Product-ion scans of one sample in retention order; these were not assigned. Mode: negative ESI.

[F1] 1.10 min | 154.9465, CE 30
59.0127 999
154.9465 260

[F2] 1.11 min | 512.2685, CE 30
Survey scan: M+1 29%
512.2685 999

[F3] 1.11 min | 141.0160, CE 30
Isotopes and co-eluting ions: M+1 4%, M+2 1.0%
59.0127 999
141.0200 214

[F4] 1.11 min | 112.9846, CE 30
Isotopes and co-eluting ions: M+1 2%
68.9946 999
112.9845 71

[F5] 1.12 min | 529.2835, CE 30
52.9276 296
58.0402 321
61.9873 487
70.0231 296
116.9733 358
122.9748 999
186.0203 342
229.1794 658
230.7572 364
275.2553 365

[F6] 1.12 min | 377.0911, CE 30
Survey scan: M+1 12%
61.9872 999
70.0448 44
96.9591 461
112.9844 54
124.0064 83
129.0551 86
134.0114 42
194.9393 136
228.1798 84
232.9245 116
233.9242 123
261.9069 102
274.8807 855
277.8758 254
282.2524 73
292.8914 615
293.1789 107
293.8907 58
295.8886 180
314.8727 545
317.8688 453
335.8854 51

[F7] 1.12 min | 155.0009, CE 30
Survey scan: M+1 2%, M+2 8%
59.0127 999

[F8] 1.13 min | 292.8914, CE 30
232.9243 199
274.8807 999
292.8913 226

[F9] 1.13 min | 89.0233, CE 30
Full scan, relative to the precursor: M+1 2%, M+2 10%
53.9680 7
62.0026 6
71.0128 17
80.9265 6
85.0626 5
87.0078 16
89.0234 999

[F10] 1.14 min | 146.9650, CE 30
57.9746 74
61.9872 999

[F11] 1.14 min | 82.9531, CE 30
66.9581 36
82.9531 999

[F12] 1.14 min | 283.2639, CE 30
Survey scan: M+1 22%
201.0249 5
283.2640 999

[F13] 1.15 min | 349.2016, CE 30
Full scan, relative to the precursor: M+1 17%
61.9873 61
116.9275 49
255.2327 845
269.0454 318
269.2126 83
269.2492 75
271.0515 101
273.1948 999
274.8807 205
292.8915 143
307.1833 45
307.2278 43
308.8531 49
314.8726 49
332.8446 148
349.2022 42

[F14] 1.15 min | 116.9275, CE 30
71.0491 6
99.9248 110
116.9276 999

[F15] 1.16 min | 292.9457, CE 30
232.9243 223
274.8807 999

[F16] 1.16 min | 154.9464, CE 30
59.0127 999
154.9465 297

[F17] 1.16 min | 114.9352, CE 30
71.0127 45
97.9304 8
114.9353 999

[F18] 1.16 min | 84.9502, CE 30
68.9552 30
84.9502 999

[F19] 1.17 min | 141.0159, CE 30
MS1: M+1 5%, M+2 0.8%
59.0127 999
141.0199 180

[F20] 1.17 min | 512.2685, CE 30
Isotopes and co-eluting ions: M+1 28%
512.2686 999

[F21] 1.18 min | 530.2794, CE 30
61.9872 70
111.9325 51
122.9746 103
226.8968 66
283.1133 50
300.0367 77
300.0814 56
530.2798 999

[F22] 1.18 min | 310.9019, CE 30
61.9872 52
274.8808 999
292.8914 538

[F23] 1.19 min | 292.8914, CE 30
232.9242 209
274.8807 999
292.8912 223

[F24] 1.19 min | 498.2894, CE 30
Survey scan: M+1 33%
264.1576 5
415.8314 17
416.8300 6
498.2894 999

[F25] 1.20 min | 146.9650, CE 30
57.9746 59
61.9873 999

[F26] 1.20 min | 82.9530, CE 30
66.9581 35
82.9531 999

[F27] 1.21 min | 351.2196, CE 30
61.9872 23
116.9275 23
176.9287 32
194.9394 33
254.9065 23
255.2327 459
269.0453 424
269.1759 20
269.2126 42
269.2481 70
270.0488 32
271.0511 172
273.1946 501
274.8809 108
292.8914 108
314.8737 32
332.8443 82
351.2176 999

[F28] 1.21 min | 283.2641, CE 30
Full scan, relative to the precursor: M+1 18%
282.9534 8
283.1104 18
283.2639 999

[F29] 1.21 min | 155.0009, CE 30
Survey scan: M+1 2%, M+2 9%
59.0128 999

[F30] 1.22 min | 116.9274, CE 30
71.0492 9
99.9247 106
116.9275 999

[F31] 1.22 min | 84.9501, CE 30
68.9552 32
84.9501 999

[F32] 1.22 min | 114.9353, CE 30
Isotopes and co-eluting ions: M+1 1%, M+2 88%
71.0128 57
97.9303 9
114.9353 999

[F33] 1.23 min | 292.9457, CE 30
232.9243 203
274.8807 999

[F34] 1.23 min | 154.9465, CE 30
59.0127 999
154.9465 271

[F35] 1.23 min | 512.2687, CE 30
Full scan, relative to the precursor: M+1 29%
512.2683 999

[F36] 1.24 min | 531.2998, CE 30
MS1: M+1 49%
55.9780 433
60.9386 479
122.9747 709
154.8883 495
164.0035 472
226.9114 999
246.7376 540
251.7264 510
313.8318 506
348.3138 500
398.2906 616

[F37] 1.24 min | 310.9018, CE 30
61.9872 47
274.8810 999
292.8915 607

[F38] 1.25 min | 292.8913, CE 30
232.9244 201
274.8807 999
292.8913 236

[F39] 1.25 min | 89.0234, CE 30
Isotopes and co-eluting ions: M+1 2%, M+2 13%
62.0025 10
71.0128 22
87.0077 14
89.0233 999

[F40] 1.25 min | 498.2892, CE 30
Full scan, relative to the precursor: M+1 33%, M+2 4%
415.8311 10
498.2894 999

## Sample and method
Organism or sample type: Mus musculus
Acquired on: Thermo Q Exactive HF-X Orbitrap
Treatment: fed (control)
Material: Liver
Genotype: wild type
Extract: acetonitrile/methanol/water 4/4/2
Method: HILIC negative mode
This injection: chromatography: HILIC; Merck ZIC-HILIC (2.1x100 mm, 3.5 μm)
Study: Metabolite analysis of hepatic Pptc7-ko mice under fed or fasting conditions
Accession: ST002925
